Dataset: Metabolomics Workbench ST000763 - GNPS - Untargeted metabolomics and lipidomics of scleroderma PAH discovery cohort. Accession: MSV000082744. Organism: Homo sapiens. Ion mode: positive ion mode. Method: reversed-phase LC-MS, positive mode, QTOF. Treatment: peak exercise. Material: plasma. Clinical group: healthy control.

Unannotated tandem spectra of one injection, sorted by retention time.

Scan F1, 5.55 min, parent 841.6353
(754.5361 999)
(184.0737 112)

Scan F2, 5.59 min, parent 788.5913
(730.5353 999)
(788.5868 280)
(184.0727 146)

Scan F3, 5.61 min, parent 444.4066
(185.1165 999)
(427.3739 945)
(399.2562 274)
(444.4029 210)
(315.2479 151)
(139.1119 148)
(199.0784 120)
(121.1043 94)
(100.1144 90)
(315.1722 67)
(297.2503 65)
(203.1203 40)

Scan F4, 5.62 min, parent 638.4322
(621.3083 999)
(638.4302 283)
(509.1844 226)
(565.2430 167)
(453.1207 61)
(88.1127 57)
(335.1783 48)

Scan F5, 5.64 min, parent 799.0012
(184.0744 999)
(613.5090 147)
(86.0979 45)

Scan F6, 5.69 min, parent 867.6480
(780.5516 999)
(184.0732 109)
(867.6483 92)
(809.5767 45)

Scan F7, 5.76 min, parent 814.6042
(756.5532 999)
(814.6028 232)
(184.0733 123)

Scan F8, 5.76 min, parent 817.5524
(759.5589 999)
(219.1758 671)
(744.4631 253)
(688.3964 207)
(184.0729 161)
(758.5474 122)
(730.5414 114)
(179.1075 113)
(744.4384 99)
(758.5605 83)
(518.2505 81)
(576.2644 80)
(718.5432 72)
(698.4272 70)
(757.5005 70)
(632.3151 67)
(459.1894 57)
(576.2832 56)

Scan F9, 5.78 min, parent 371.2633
(371.2664 999)
(362.2604 343)
(162.9470 263)
(264.2653 128)
(222.0211 91)
(118.9204 48)
(294.2110 35)
(252.1615 29)
(129.0559 28)
(312.2002 22)
(252.1496 19)
(136.9260 19)
(67.0564 17)
(356.2649 15)
(136.9355 14)

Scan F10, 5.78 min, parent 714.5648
(703.5725 999)
(714.5552 534)
(184.0730 448)
(666.4795 400)
(542.4888 304)
(573.4842 174)

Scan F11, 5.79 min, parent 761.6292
(703.5724 999)
(184.0732 263)
(761.6188 159)

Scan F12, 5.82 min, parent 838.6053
(780.5513 999)
(838.6024 203)
(184.0733 119)

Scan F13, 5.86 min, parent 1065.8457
(703.5723 999)
(1065.8461 660)
(725.5576 651)
(666.4838 148)
(184.0745 114)
(782.5732 110)
(542.4847 58)
(704.5711 57)
(783.5754 40)

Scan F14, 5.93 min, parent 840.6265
(782.5671 999)
(840.6161 212)
(184.0736 121)

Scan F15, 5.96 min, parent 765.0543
(623.5016 999)
(624.5067 971)
(751.5688 609)
(765.0469 407)
(706.5358 306)
(184.0740 288)
(692.4999 223)
(337.2719 144)
(725.5551 137)
(719.4646 106)
(707.5334 97)
(568.5037 94)
(595.4633 61)
(752.5682 55)
(573.4685 41)
(338.2791 40)

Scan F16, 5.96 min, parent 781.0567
(184.0732 999)
(781.0482 219)
(185.0765 42)

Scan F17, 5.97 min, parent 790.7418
(369.3526 999)
(732.5497 919)
(404.3891 409)
(184.0732 309)
(627.5328 149)
(628.5398 136)
(605.5425 125)
(752.5747 109)
(607.4718 106)
(731.4633 103)
(751.5670 80)
(747.0234 54)
(763.4580 44)

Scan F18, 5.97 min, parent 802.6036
(744.5516 999)
(743.4592 443)
(619.4684 412)
(219.1743 330)
(184.0738 292)
(220.1771 155)
(785.5320 58)

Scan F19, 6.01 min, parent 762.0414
(762.0455 999)
(184.0725 182)
(703.5776 130)
(621.4902 114)
(751.5646 98)
(568.5081 95)
(703.5607 78)
(752.5789 69)
(692.4756 67)
(755.5538 58)
(708.4534 56)
(185.0798 52)
(719.4573 51)
(754.5338 46)
(732.5092 46)
(703.4695 45)
(528.5071 39)
(502.5012 38)

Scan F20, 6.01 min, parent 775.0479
(775.0505 999)
(770.5796 104)
(184.0748 102)
(616.1607 57)
(708.4684 54)
(616.1834 54)
(526.3306 36)
(599.4882 35)
(732.5640 35)
(475.7988 32)
(744.5579 32)
(603.5417 28)
(478.3227 25)
(755.5325 24)
(745.5757 24)
(732.5340 23)
(715.4562 23)
(754.5392 19)

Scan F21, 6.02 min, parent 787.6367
(729.5898 999)
(184.0730 351)
(727.5715 76)
(782.5682 53)
(728.4867 52)

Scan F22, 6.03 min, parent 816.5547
(816.5566 999)
(627.5338 213)
(758.5638 187)
(808.5768 161)
(807.5720 153)
(184.0732 131)
(806.5638 98)
(733.5532 80)
(757.4765 74)
(809.5773 70)
(633.4841 67)
(804.5524 47)
(782.5807 42)
(729.5964 41)
(799.5453 37)
(783.5708 36)
(782.5479 27)
(756.5303 20)

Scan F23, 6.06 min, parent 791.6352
(733.5536 999)
(184.0731 178)
(732.5518 90)
(754.5307 65)
(650.5220 45)

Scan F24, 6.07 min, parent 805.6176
(805.6172 999)
(184.0730 253)
(746.4830 46)
(622.4839 44)
(782.5685 37)
(732.5521 16)
(621.4850 11)

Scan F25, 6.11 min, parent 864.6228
(806.5674 999)
(864.6204 183)
(184.0733 103)

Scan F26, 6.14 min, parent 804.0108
(782.5681 999)
(745.4771 749)
(621.4849 724)
(783.5713 721)
(184.0737 540)
(784.5771 346)
(758.5745 104)
(185.0759 54)

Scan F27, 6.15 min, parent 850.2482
(371.1006 999)
(850.2382 938)
(355.0710 904)
(445.1176 569)
(815.2203 370)
(429.0865 311)
(281.0538 282)
(297.0722 161)
(815.1959 104)
(341.0293 81)
(665.5591 80)
(341.0079 77)
(503.1108 70)
(266.9998 68)
(463.1192 67)
(815.2419 52)
(503.0903 47)

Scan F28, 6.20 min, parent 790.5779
(790.5680 999)
(782.5682 230)
(184.0731 174)
(649.5143 56)

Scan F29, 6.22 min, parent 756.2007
(184.0733 999)
(185.0771 47)

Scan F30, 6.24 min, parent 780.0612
(759.5692 999)
(758.5668 723)
(721.4770 519)
(184.0730 504)
(760.5742 492)
(597.4839 372)
(575.5020 87)
(185.0750 56)

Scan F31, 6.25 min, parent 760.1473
(184.0734 999)
(185.0765 209)
(125.0005 53)

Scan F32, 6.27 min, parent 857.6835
(758.5674 999)
(184.0733 114)

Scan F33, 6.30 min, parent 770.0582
(580.5367 999)
(579.5313 123)
(581.5386 82)
(752.5491 79)

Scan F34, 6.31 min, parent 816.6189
(758.5661 999)
(184.0730 180)

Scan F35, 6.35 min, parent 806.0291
(785.5838 999)
(184.0734 680)
(784.5831 578)
(786.5856 450)
(747.4922 212)
(623.5082 181)
(747.5598 137)
(185.0775 86)
(803.9871 56)
(781.5504 55)
(746.4799 48)

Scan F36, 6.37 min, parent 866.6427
(808.5847 999)
(184.0733 112)

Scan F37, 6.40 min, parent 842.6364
(784.5837 999)
(842.6326 235)
(184.0729 117)

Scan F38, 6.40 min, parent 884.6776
(785.5875 999)
(784.5836 364)
(184.0736 112)
(884.6893 40)

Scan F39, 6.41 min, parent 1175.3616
(784.5752 999)
(1175.3457 577)
(782.5628 335)
(807.5708 299)
(758.5667 291)
(806.5709 276)
(785.5931 252)
(808.5895 225)
(184.0738 142)
(786.5876 137)
(785.5642 111)
(781.5508 91)
(780.5321 85)
(746.5727 78)
(782.6012 66)
(759.5580 65)
(780.5546 57)
(808.6178 51)

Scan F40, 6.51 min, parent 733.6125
(733.6080 999)
(184.0731 456)
(185.0762 158)
(186.0775 65)
(715.5991 28)

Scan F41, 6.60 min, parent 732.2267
(184.0730 999)
(185.0785 93)

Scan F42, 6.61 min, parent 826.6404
(768.5892 999)
(826.6328 529)
(184.0733 178)

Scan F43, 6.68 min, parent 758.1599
(184.0732 999)

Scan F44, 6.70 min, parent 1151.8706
(782.5658 999)
(760.5833 871)
(1151.8602 731)
(783.5660 530)
(761.5869 465)
(723.4937 96)
(184.0721 87)
(599.4990 46)

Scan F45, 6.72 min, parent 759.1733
(184.0734 999)
(185.0764 115)

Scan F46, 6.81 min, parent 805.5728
(805.5729 999)
(786.6043 131)
(502.3266 123)
(506.3599 80)
(663.4415 69)
(184.0744 54)
(603.5344 51)
(765.4719 20)
(577.5247 16)
(803.0215 16)
(746.5667 15)
(606.5308 15)
(507.3690 10)
(502.2542 10)
(604.5460 10)
(443.2495 9)
(665.4562 9)
(319.1963 9)

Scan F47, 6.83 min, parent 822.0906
(184.0728 999)
(811.5979 729)
(810.6106 479)
(650.5099 226)
(810.5806 226)
(774.5067 175)
(822.0916 156)
(649.5194 141)
(185.0768 126)
(773.5172 117)
(812.6130 88)
(789.6075 87)
(809.5862 74)
(786.5981 73)
(808.6136 67)
(787.5933 62)
(526.3423 59)

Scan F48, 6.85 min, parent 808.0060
(787.6047 999)
(786.5952 710)
(184.0735 600)
(788.6161 320)
(749.5064 159)
(185.0792 87)
(625.5076 79)
(651.5280 73)
(788.5645 63)

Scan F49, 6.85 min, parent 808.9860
(749.5082 999)
(625.5170 893)
(184.0742 465)
(603.5330 240)
(788.6061 155)
(787.6066 129)
(786.6016 104)
(146.9816 103)
(750.5035 90)
(789.6081 61)
(750.5271 57)
(749.5895 54)

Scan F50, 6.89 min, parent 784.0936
(184.0739 999)
(185.0769 63)

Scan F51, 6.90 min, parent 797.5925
(184.0743 999)
(786.6006 593)
(185.0773 129)
(749.5129 90)
(608.5690 67)
(625.5159 53)
(628.5388 52)

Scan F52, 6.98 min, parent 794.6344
(653.5482 999)
(184.0734 262)

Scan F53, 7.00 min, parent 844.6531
(786.5995 999)
(184.0730 128)

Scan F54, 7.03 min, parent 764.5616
(764.5519 999)
(579.5334 473)
(387.2892 116)
(623.5399 50)
(378.2749 47)
(361.2719 35)
(184.0730 28)
(404.2914 23)

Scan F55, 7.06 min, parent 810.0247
(184.0732 999)
(750.5086 107)
(626.5135 105)

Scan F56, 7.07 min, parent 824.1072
(812.6146 999)
(813.6180 862)
(184.0727 806)
(824.1031 369)
(775.5225 152)
(651.5317 114)
(652.5339 97)
(185.0749 65)

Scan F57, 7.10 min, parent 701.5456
(701.5483 999)
(506.3601 128)
(528.3483 103)
(184.0738 102)
(334.2424 55)
(345.2142 36)
(559.4225 27)
(603.5259 24)
(430.3689 22)
(559.4058 22)
(699.3148 15)
(683.5618 13)
(323.2348 13)
(338.2724 11)
(337.2613 9)
(387.2716 8)
(335.2439 8)
(264.2671 7)

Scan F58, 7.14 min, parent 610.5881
(610.5821 999)
(575.4975 636)
(593.5125 347)
(312.2596 234)
(339.2890 188)
(59.0643 158)
(313.2671 142)
(311.2320 94)
(337.2682 91)
(338.2745 75)
(369.3522 73)
(593.4772 56)
(369.3335 44)
(341.2979 42)
(314.2684 41)
(311.2606 40)
(575.5201 37)
(573.4943 37)

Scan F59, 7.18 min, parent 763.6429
(184.0730 999)
(185.0759 423)
(761.1619 101)
(125.0001 59)

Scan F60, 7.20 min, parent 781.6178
(781.6135 999)
(722.5435 204)
(640.5671 119)
(598.5508 110)
(184.0736 12)
(639.5620 10)
(612.5421 9)

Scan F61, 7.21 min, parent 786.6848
(184.0728 999)
(185.0759 301)
(768.6434 107)
(125.0001 61)
(784.1407 42)

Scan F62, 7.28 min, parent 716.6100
(339.2885 999)
(378.2737 410)
(575.5399 320)
(506.3587 290)
(321.2072 225)
(100.1126 223)
(507.3607 158)
(575.5018 141)
(609.2592 115)
(462.2989 86)
(327.2862 74)
(414.2887 69)
(322.2125 67)
(280.3009 57)
(413.7851 57)
(323.2152 56)
(714.1963 52)
(293.2747 49)

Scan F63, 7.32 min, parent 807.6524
(748.5578 999)
(624.5666 580)
(184.0732 83)
(579.5341 43)

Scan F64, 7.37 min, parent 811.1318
(184.0729 999)
(751.5191 302)
(627.5274 275)
(788.6147 152)
(605.5476 69)
(628.5352 49)
(807.6384 48)
(752.5142 47)

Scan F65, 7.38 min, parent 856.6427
(856.6391 999)
(798.6312 124)
(184.0730 117)
(796.6372 9)
(739.6237 8)
(797.6151 7)

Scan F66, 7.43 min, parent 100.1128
(55.0577 999)
(83.0872 802)
(100.1135 793)

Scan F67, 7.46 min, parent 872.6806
(814.6307 999)
(184.0726 119)

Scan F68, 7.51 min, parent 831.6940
(831.6901 999)
(773.6504 599)
(184.0729 239)

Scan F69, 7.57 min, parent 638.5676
(638.5624 999)
(603.5240 394)
(339.2829 104)
(338.2743 101)
(340.2934 99)
(621.5346 90)
(341.2953 88)
(621.3183 80)
(565.2435 31)
(509.1703 22)
(337.2736 18)
(311.3017 17)
(265.2362 17)
(621.4938 16)

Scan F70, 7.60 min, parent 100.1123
(55.0576 999)
(83.0876 735)
(100.1139 723)
(53.0419 48)

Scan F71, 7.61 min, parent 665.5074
(665.5055 999)
(609.3947 102)
(497.2679 48)
(553.3325 44)
(496.2701 41)
(566.5668 28)
(552.3257 21)
(608.3993 17)
(647.6182 14)
(440.1977 14)
(630.5331 10)
(565.5738 10)
(663.3774 8)
(440.2148 7)
(548.5585 6)
(219.1743 6)
(283.2769 5)
(608.3666 5)

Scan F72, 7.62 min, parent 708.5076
(708.5082 999)
(663.4485 658)
(607.3912 393)
(551.3228 223)
(667.2283 200)
(495.2675 179)
(383.1311 51)
(642.5296 27)

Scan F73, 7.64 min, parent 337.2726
(337.2701 999)
(254.1461 159)
(201.0396 63)
(295.1452 57)
(84.0792 56)
(279.1041 56)
(236.1401 51)
(55.0576 16)

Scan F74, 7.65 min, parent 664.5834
(664.5784 999)
(552.3317 302)
(496.2649 222)
(608.3835 214)
(629.5370 184)
(565.5678 141)
(646.6147 140)
(495.2712 75)
(310.3148 72)
(608.4014 62)
(440.1999 53)
(264.2680 48)
(439.1889 43)
(607.3907 33)
(565.5905 28)
(563.5494 24)
(551.3398 24)
(281.2937 23)
